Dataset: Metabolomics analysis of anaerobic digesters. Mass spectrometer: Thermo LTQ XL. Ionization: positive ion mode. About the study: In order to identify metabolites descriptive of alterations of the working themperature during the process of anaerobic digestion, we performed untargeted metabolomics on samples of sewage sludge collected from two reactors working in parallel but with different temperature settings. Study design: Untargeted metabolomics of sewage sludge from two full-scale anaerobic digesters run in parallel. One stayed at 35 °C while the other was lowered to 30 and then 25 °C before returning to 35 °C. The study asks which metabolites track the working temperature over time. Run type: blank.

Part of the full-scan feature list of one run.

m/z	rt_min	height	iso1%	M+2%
200.028	14.74	3.4e4	-	-
277.478	14.74	3.0e4	-	-
146.094	14.74	2.6e4	-	-
257.967	14.74	1.8e4	-	-
261.047	14.74	1.7e4	-	-
200.105	14.74	1.2e4	-	-
198.483	14.74	1.1e4	-	-
195.122	14.74	9.1e3	-	-
193.143	14.74	8.2e3	-	-
72.879	14.74	7.3e3	-	-
201.026	14.75	3.1e5	9	-
384.082	14.75	4.6e4	-	-
185.021	14.75	1.4e4	-	-
365.477	14.75	1.1e4	-	-
286.483	14.75	1.1e4	-	-
183.047	14.77	4.0e4	-	-
200.041	14.77	2.2e4	-	-
290.512	14.77	1.3e4	-	-
81.520	14.78	2.8e4	-	-
164.140	14.78	1.5e4	-	-
358.368	14.78	8.2e3	-	-
90.526	14.81	3.2e4	-	-
200.013	14.81	2.6e4	-	-
146.099	14.81	1.3e4	-	-
386.483	14.81	1.1e4	-	-
414.953	14.83	8.8e4	-	-
307.488	14.83	3.9e4	-	-
546.399	14.83	2.3e4	-	-
256.952	14.83	1.7e4	-	-
365.970	14.83	1.7e4	-	-
153.090	14.83	8.9e3	-	-
165.109	14.84	3.0e5	-	-
217.049	14.84	6.9e4	-	-
358.012	14.84	3.6e4	-	-
356.472	14.84	3.5e4	-	-
572.942	14.84	2.0e4	-	-
512.930	14.84	1.7e4	-	-
193.143	14.84	1.1e4	-	-
590.425	14.84	1.0e4	-	-
274.975	14.84	1.0e4	-	-
473.991	14.84	1.0e4	-	-
139.997	14.84	7.9e3	-	-
260.044	14.86	1.8e5	-	-
316.001	14.86	7.3e4	-	-
240.999	14.86	2.3e4	-	-
256.949	14.86	2.1e4	-	-
194.668	14.86	1.4e4	-	-
202.056	14.86	1.3e4	-	-
162.989	14.86	1.2e4	-	-
167.110	14.86	1.1e4	-	-
455.980	14.86	1.0e4	-	-
168.122	14.86	8.8e3	-	-
320.978	14.87	1.8e4	-	-
415.956	14.87	1.1e4	-	-
207.159	14.87	9.1e3	-	-
198.950	14.89	2.8e4	-	-
325.073	14.89	2.0e4	-	-
199.982	14.89	1.4e4	-	-
219.005	14.89	7.0e3	-	-
100.112	14.89	6.3e3	-	-
256.964	14.90	3.3e5	-	-
59.061	14.90	2.1e4	-	-
165.109	14.92	3.3e5	-	-
317.989	14.92	4.3e4	-	-
474.974	14.92	3.7e4	-	-
237.979	14.92	3.2e4	-	-
141.005	14.92	2.9e4	-	-
202.019	14.92	2.4e4	-	-
201.020	14.92	1.5e4	-	-
228.493	14.92	1.4e4	-	-
330.897	14.92	1.3e4	-	-
273.946	14.92	9.1e3	-	-
99.531	14.92	8.6e3	-	-
354.941	14.93	1.3e5	-	-
452.918	14.93	1.3e4	-	-
219.012	14.93	1.2e4	-	-
107.031	14.95	1.2e4	-	-
507.329	14.95	5.8e3	-	-
377.007	14.96	4.7e4	-	-
200.030	14.96	3.1e4	-	-
77.071	14.96	2.4e4	-	-
320.523	14.96	1.7e4	-	-
153.090	14.96	1.5e4	-	-
286.483	14.96	1.2e4	-	-
317.005	14.96	9.9e3	-	-
358.368	14.96	8.5e3	-	-
164.124	14.98	1.3e4	-	-
192.052	14.98	1.3e4	-	-
391.224	14.98	1.1e4	-	-
463.302	14.98	9.6e3	-	-
298.994	14.99	3.0e4	-	-
207.488	14.99	1.3e4	-	-
200.008	14.99	1.2e4	-	-
200.945	14.99	1.1e4	-	-
221.022	14.99	1.0e4	-	-
163.968	14.99	9.9e3	-	-
279.038	14.99	9.2e3	-	-
72.879	14.99	9.1e3	-	-
165.107	15.00	2.4e4	-	-
301.984	15.00	1.7e4	-	-
191.022	15.00	1.7e4	-	-
165.050	15.00	1.4e4	-	-
258.971	15.00	1.4e4	-	-
157.999	15.00	1.3e4	-	-
335.958	15.00	1.0e4	-	-
299.987	15.00	1.0e4	-	-
164.106	15.02	7.7e4	-	-
241.049	15.02	6.6e4	-	-
200.019	15.02	5.2e4	-	-
200.014	15.02	2.0e4	-	-
86.517	15.02	1.9e4	-	-
223.010	15.02	1.9e4	-	-
158.986	15.02	1.8e4	-	-
365.478	15.02	1.8e4	-	-
325.071	15.02	1.7e4	-	-
219.006	15.02	6.9e3	-	-
200.027	15.03	6.1e4	-	-
98.975	15.03	4.3e4	-	-
199.941	15.03	1.3e4	-	-
112.896	15.03	1.2e4	-	-
181.025	15.03	1.1e4	-	-
356.974	15.03	9.4e3	-	-
277.471	15.05	5.6e3	-	-
158.012	15.06	3.6e5	-	-
256.949	15.06	2.1e4	-	-
158.987	15.06	1.7e4	-	-
219.022	15.06	8.3e3	-	-
325.073	15.08	1.5e4	-	-
212.087	15.08	1.4e4	-	-
257.977	15.08	1.3e4	-	-
306.263	15.08	1.2e4	-	-
274.274	15.08	1.0e4	-	-
177.007	15.09	1.7e4	-	-
415.957	15.11	1.1e4	-	-
436.254	15.11	9.2e3	-	-
208.013	15.11	7.9e3	-	-
232.929	15.12	1.1e4	-	-
60.057	15.12	1.1e4	-	-
98.000	15.12	1.0e4	-	-
414.936	15.12	9.5e3	-	-
163.133	15.12	9.3e3	-	-
198.483	15.12	9.0e3	-	-
507.328	15.12	8.6e3	-	-
81.988	15.14	5.7e4	-	-
414.321	15.14	1.5e4	-	-
172.152	15.14	9.5e3	-	-
299.987	15.14	8.9e3	-	-
220.021	15.15	4.3e4	-	-
208.558	15.15	1.5e4	-	-
251.043	15.15	9.5e3	-	-
124.087	15.15	8.0e3	-	-
158.985	15.17	2.1e4	-	-
102.033	15.17	1.9e4	-	-
277.104	15.17	9.2e3	-	-
120.966	15.18	2.1e4	-	-
107.031	15.18	1.0e4	-	-
268.101	15.18	1.0e4	-	-
301.008	15.18	8.0e3	-	-
178.125	15.20	2.9e4	-	-
98.975	15.21	4.4e4	-	-
222.026	15.21	1.2e4	-	-
296.927	15.21	8.6e3	-	-
80.993	15.24	1.5e4	-	-
157.997	15.24	1.1e4	-	-
547.402	15.24	9.8e3	-	-
105.042	15.24	8.3e3	-	-
164.106	15.26	6.5e4	-	-
286.483	15.26	1.7e4	-	-
139.990	15.26	1.6e4	-	-
256.973	15.27	1.2e5	-	-
286.118	15.27	2.7e4	-	-
164.119	15.27	1.6e4	-	-
200.033	15.27	1.2e4	-	-
153.089	15.27	7.7e3	-	-
166.115	15.29	1.4e4	-	-
306.263	15.29	1.4e4	-	-
139.992	15.29	1.3e4	-	-
305.087	15.29	1.2e4	-	-
98.000	15.29	9.6e3	-	-
326.067	15.30	1.5e4	-	-
192.544	15.30	1.0e4	-	-
98.965	15.30	1.0e4	-	-
298.493	15.30	7.1e3	-	-
164.106	15.31	6.1e4	-	-
198.950	15.31	2.9e4	-	-
259.060	15.31	1.6e4	-	-
218.974	15.31	1.2e4	-	-
200.945	15.31	1.1e4	-	-
150.094	15.31	1.1e4	-	-
274.274	15.31	1.1e4	-	-
202.056	15.31	9.8e3	-	-
146.980	15.33	1.9e4	-	-
139.986	15.33	1.3e4	-	-
321.131	15.33	1.1e4	-	-
258.972	15.33	9.1e3	-	-
83.060	15.33	7.5e3	-	-
158.012	15.34	3.7e5	-	-
164.106	15.34	7.4e4	-	-
98.975	15.34	3.2e4	-	-
60.045	15.34	1.6e4	-	-
